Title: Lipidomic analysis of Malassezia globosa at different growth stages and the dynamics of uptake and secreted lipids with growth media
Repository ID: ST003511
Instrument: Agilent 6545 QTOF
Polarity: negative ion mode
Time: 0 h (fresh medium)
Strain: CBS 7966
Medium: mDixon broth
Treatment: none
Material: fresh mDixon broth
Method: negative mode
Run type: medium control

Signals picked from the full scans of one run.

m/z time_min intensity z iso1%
229.182 2.05 1.3e3 - -
790.568 2.05 1.2e3 - -
529.149 2.05 1.2e3 - -
1239.821 2.05 1.0e3 1 85
826.590 2.05 3.0e3 - -
851.569 2.05 2.0e3 - -
462.292 2.05 1.7e3 - -
524.290 2.05 1.4e3 - -
838.585 2.05 1.3e3 - -
1210.859 2.05 1.1e3 - -
515.306 2.05 1.1e3 - -
391.962 2.05 1.1e3 - -
1629.095 2.05 1.0e3 - -
510.295 2.05 1.0e3 - -
504.301 2.06 2.3e3 - -
457.274 2.06 1.4e3 - -
341.202 2.06 1.3e3 - -
489.305 2.06 2.9e3 - -
477.285 2.06 2.4e3 - -
478.303 2.06 2.2e3 - -
1253.863 2.06 2.0e3 1 83
1219.835 2.06 1.7e3 - -
850.573 2.06 1.6e3 - -
313.166 2.06 1.5e3 - -
422.231 2.06 1.4e3 - -
1252.866 2.06 1.3e3 - -
548.308 2.06 1.3e3 - -
761.559 2.06 1.3e3 - -
527.150 2.06 1.3e3 - -
526.302 2.06 1.3e3 - -
425.260 2.06 1.1e3 - -
849.570 2.06 1.1e3 - -
705.532 2.06 1.1e3 - -
733.498 2.06 1.0e3 - -
275.169 2.07 2.7e3 - -
381.233 2.07 2.1e3 - -
880.583 2.07 1.2e3 - -
337.206 2.07 3.1e3 1 23
139.007 2.07 3.1e3 - -
459.274 2.07 2.7e3 - -
321.211 2.07 2.5e3 - -
542.297 2.07 1.9e3 - -
878.584 2.07 1.1e3 - -
335.224 2.07 1.1e3 - -
1628.091 2.07 1.1e3 - -
822.590 2.08 2.8e3 1 73
397.228 2.08 1.9e3 - -
549.298 2.08 1.8e3 - -
269.213 2.08 1.4e3 - -
705.467 2.08 1.2e3 - -
104.997 2.08 1.1e3 - -
431.301 2.08 2.5e3 - -
523.303 2.08 1.5e3 1 45
449.245 2.08 1.5e3 - -
295.229 2.08 1.4e3 - -
472.274 2.08 1.1e3 - -
476.263 2.08 1.0e3 - -
493.294 2.10 1.2e3 1 42
317.213 2.10 1.0e3 - -
510.334 2.10 1.0e3 - -
267.197 2.11 2.4e3 - -
157.016 2.11 1.2e3 - -
122.037 2.11 1.1e3 - -
554.126 2.11 1.0e3 - -
309.208 2.12 2.1e3 - -
707.548 2.12 1.4e3 - -
387.293 2.12 1.1e3 - -
340.255 2.12 1.6e3 - -
271.229 2.12 1.6e3 - -
241.182 2.12 1.4e3 - -
351.232 2.12 1.0e3 - -
341.252 2.13 2.9e3 1 35
389.271 2.16 2.5e3 - -
109.041 2.16 1.8e3 - -
448.315 2.16 1.4e3 - -
447.313 2.17 2.8e3 - -
390.274 2.18 1.1e3 - -
177.016 2.18 1.0e3 - -
311.223 2.23 2.2e3 - -
134.036 2.23 1.1e3 - -
339.329 2.23 1.0e3 - -
221.024 2.26 1.0e3 - -
389.271 2.30 1.7e3 - -
125.900 2.31 2.8e3 - -
233.155 2.32 1.5e3 - -
116.025 2.33 1.7e3 - -
347.261 2.35 1.0e3 - -
155.874 2.36 1.7e3 - -
171.832 2.37 1.3e3 - -
1053.868 2.41 1.1e3 - -
243.197 2.43 2.9e3 - -
180.923 2.44 1.1e3 - -
176.020 2.45 1.0e3 - -
339.236 2.47 2.2e3 - -
204.018 2.47 2.3e3 - -
107.025 2.50 1.8e3 - -
334.239 2.50 1.6e3 1 33
176.020 2.52 1.2e3 - -
299.224 2.54 2.0e3 - -
157.015 2.54 1.3e3 - -
